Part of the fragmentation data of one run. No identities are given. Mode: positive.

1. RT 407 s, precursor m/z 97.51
77.0017:30 79.0548:11 86.0070:100 88.9532:7

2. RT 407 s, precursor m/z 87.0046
76.0020:14 77.9996:15 85.0074:17 87.0046:100

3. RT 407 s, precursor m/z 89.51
75.4968:7 77.9995:28 87.0047:100 87.5062:3

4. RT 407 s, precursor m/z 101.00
83.0498:100 83.0861:2 84.0896:4 89.0025:58 90.0013:8 98.0080:22

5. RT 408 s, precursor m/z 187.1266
83.0861:8 88.0221:100 105.9357:7 116.9523:23 117.9597:10 118.9675:23 119.9757:34 163.9403:19 163.9653:7 187.1267:48

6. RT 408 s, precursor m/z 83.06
82.0144:5 83.0498:100 83.0610:63 83.0864:3

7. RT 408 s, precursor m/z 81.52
79.0186:29 79.0549:100

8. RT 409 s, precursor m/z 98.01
77.9994:23 86.0069:3 87.0047:100 90.9483:8 96.0098:10

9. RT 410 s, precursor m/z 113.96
79.0549:7 90.9483:100 91.0015:2 91.0580:6 96.0815:2 108.9586:8

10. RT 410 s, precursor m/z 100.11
76.9339:3 82.0741:3 83.0863:100 86.0043:7 88.0050:28 89.0026:77 97.0102:8 98.0078:29 100.1127:36

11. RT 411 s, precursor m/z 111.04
78.9998:7 83.0498:3 87.0048:3 88.0049:100 93.0704:6 97.0101:39

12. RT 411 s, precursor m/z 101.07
79.9970:2 83.0498:100 83.0860:3 84.0897:13 89.0027:37 90.0015:12 98.0078:11 99.0072:4 101.0715:29

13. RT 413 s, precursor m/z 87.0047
77.9996:9 87.0047:100

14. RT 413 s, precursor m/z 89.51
75.4968:6 77.9995:28 87.0047:100 87.5062:3

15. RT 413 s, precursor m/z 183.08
90.9483:3 97.9693:3 105.0340:100 113.9641:39 131.9744:8 141.9589:15 155.9749:6 159.9694:7 177.9566:3 183.0808:33

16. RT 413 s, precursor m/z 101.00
83.0498:100 84.0895:7 89.0027:46 90.0014:11 98.0077:18

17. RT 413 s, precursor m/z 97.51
77.0019:11 79.0551:6 83.9808:4 86.0071:100 89.0329:4 90.9484:8

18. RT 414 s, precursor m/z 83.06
80.0347:4 83.0611:100

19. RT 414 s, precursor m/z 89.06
77.9995:26 86.0071:3 87.0047:100

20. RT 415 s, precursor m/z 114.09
79.0550:5 90.9483:84 91.0580:4 96.0812:4 108.9586:7 114.0918:100

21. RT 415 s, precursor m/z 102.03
79.0186:100 84.0532:16 84.9853:7 88.0237:53 90.0014:29 91.0017:17

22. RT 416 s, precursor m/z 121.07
88.9531:4 91.0548:27 93.0705:100 95.0500:4

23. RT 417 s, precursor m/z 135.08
79.0549:26 89.0601:4 91.0549:12 93.0704:22 95.0497:20 107.0497:36 107.0861:100 117.0705:6 135.0809:50

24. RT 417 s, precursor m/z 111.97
79.9975:3 88.0048:5 88.9533:9 89.0026:100 98.0079:28

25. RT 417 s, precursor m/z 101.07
83.0499:100 83.0862:3 84.0896:8 89.0026:36 90.0015:14 98.0079:13 99.0062:3 101.0716:37

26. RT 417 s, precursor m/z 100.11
79.9974:4 82.0739:7 83.0862:100 86.0042:4 88.0049:31 89.0026:91 97.0101:8 98.0078:34 100.1127:30

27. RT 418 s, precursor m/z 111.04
78.9997:4 87.0047:3 88.0049:100 93.0708:4 97.0101:30

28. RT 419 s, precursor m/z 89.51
75.4968:7 77.9995:28 87.0047:100 87.5059:3

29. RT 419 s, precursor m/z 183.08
95.0861:3 97.9695:3 105.0340:100 113.9641:40 131.9746:8 141.9587:13 155.9749:8 159.9694:7 177.9567:5 183.0808:34

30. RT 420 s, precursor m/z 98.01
77.9995:19 86.0071:7 87.0047:100 90.9483:9 96.0101:11

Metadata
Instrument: Q Exactive
Preparation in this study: 137 standards mixed equimolar at 10 uM, serial 1:10 dilutions to 100 pM; analysed on a Q Exactive, injected in triplicate on different days.
Sample: dose: 100 nM; material: mixture of 137 standard compounds; run type: standard; method: Q Exactive
Title: 137 Standarts QE No Background
MassIVE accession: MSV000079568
